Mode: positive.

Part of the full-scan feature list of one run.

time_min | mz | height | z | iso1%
8.02 | 665.463 | 8.4e3 | - | -
8.02 | 623.315 | 5.2e3 | - | -
8.02 | 400.302 | 4.6e3 | - | -
8.02 | 360.320 | 3.6e3 | - | -
8.02 | 744.580 | 1.3e4 | - | -
8.02 | 229.142 | 9.2e3 | - | -
8.02 | 422.301 | 8.7e3 | 1 | 23
8.02 | 813.686 | 6.8e3 | - | -
8.02 | 406.539 | 4.7e3 | - | -
8.02 | 760.863 | 4.5e3 | - | -
8.02 | 770.614 | 4.2e3 | 1 | 43
8.02 | 747.601 | 3.8e3 | 1 | 47
8.03 | 767.554 | 4.7e3 | - | -
8.03 | 321.315 | 3.6e3 | - | -
8.03 | 282.277 | 3.6e3 | - | -
8.03 | 327.198 | 3.6e3 | - | -
8.03 | 460.272 | 4.2e3 | - | -
8.03 | 515.357 | 3.8e3 | - | -
8.04 | 166.103 | 7.2e3 | - | -
8.04 | 384.307 | 4.1e3 | - | -
8.04 | 111.091 | 5.5e3 | - | -
8.04 | 230.141 | 3.9e3 | - | -
8.06 | 675.541 | 1.2e4 | - | -
8.06 | 184.073 | 1.1e4 | - | -
8.06 | 774.615 | 4.0e3 | 1 | 35
8.07 | 627.532 | 5.3e3 | - | -
8.07 | 603.386 | 4.2e3 | - | -
8.08 | 867.540 | 1.6e4 | 1 | 43
8.08 | 796.520 | 7.6e3 | - | -
8.08 | 676.544 | 4.9e3 | - | -
8.08 | 560.405 | 8.1e3 | - | -
8.08 | 893.555 | 7.6e3 | - | -
8.08 | 393.221 | 6.3e3 | 1 | 25
8.09 | 794.574 | 9.6e3 | - | -
8.09 | 158.963 | 4.2e3 | - | -
8.09 | 111.020 | 4.5e3 | - | -
8.10 | 218.148 | 4.5e3 | - | -
8.11 | 236.070 | 7.5e3 | 1 | 16
8.11 | 564.344 | 3.7e3 | 1 | 47
8.12 | 450.290 | 1.2e4 | - | -
8.12 | 865.520 | 5.6e3 | - | -
8.12 | 434.271 | 4.7e3 | - | -
8.13 | 824.552 | 9.9e3 | - | -
8.13 | 894.558 | 3.7e3 | - | -
8.13 | 798.538 | 1.7e4 | - | -
8.13 | 681.576 | 1.6e4 | 1 | 46
8.13 | 339.183 | 1.6e4 | - | -
8.13 | 796.584 | 1.2e4 | - | -
8.13 | 741.538 | 1.0e4 | - | -
8.13 | 793.564 | 6.5e3 | - | -
8.13 | 349.182 | 5.6e3 | - | -
8.13 | 802.519 | 4.6e3 | 1 | 38
8.13 | 463.201 | 4.6e3 | - | -
8.13 | 825.537 | 4.1e3 | 1 | 65
8.13 | 837.661 | 4.1e3 | 1 | 42
8.13 | 515.362 | 4.0e3 | - | -
8.13 | 599.496 | 3.6e3 | 1 | 42
8.14 | 625.391 | 2.4e4 | - | -
8.14 | 764.553 | 2.4e4 | 1 | 34
8.14 | 794.575 | 2.2e4 | - | -
8.14 | 778.535 | 2.1e4 | 1 | 32
8.14 | 876.568 | 2.0e4 | 1 | 43
8.14 | 835.660 | 2.0e4 | - | -
8.14 | 380.209 | 1.8e4 | 1 | 24
8.14 | 568.372 | 1.7e4 | 1 | 42
8.14 | 339.288 | 1.7e4 | 1 | 25
8.14 | 808.867 | 1.5e4 | - | -
8.14 | 848.538 | 1.5e4 | 1 | 45
8.14 | 469.229 | 1.4e4 | 1 | 20
8.14 | 792.584 | 1.2e4 | - | -
8.14 | 724.522 | 1.2e4 | - | -
8.14 | 816.585 | 1.1e4 | 1 | 33
8.14 | 742.553 | 1.1e4 | - | -
8.14 | 780.834 | 1.1e4 | - | -
8.14 | 752.539 | 1.1e4 | - | -
8.14 | 878.581 | 9.7e3 | - | -
8.14 | 725.825 | 8.8e3 | - | -
8.14 | 830.561 | 8.5e3 | - | -
8.14 | 713.439 | 6.9e3 | 1 | 38
8.14 | 166.101 | 6.5e3 | - | -
8.14 | 783.074 | 6.4e3 | - | -
8.14 | 337.103 | 5.9e3 | - | -
8.14 | 283.261 | 5.4e3 | - | -
8.14 | 341.179 | 5.2e3 | - | -
8.14 | 738.531 | 5.1e3 | - | -
8.14 | 799.520 | 4.4e3 | 1 | 41
8.14 | 639.492 | 4.3e3 | 1 | 36
8.14 | 749.510 | 4.1e3 | - | -
8.14 | 895.570 | 4.1e3 | - | -
8.14 | 616.466 | 3.7e3 | - | -
8.14 | 413.265 | 2.5e4 | 1 | 23
8.14 | 740.552 | 2.1e4 | - | -
8.14 | 790.563 | 1.3e4 | 1 | 30
8.14 | 651.566 | 1.2e4 | 1 | 42
8.14 | 301.074 | 1.2e4 | 1 | 22
8.14 | 828.540 | 1.2e4 | 1 | 38
8.14 | 494.315 | 1.2e4 | - | -
8.14 | 752.528 | 1.1e4 | - | -
8.14 | 563.428 | 9.5e3 | 1 | 44
8.14 | 818.597 | 7.9e3 | 1 | 25
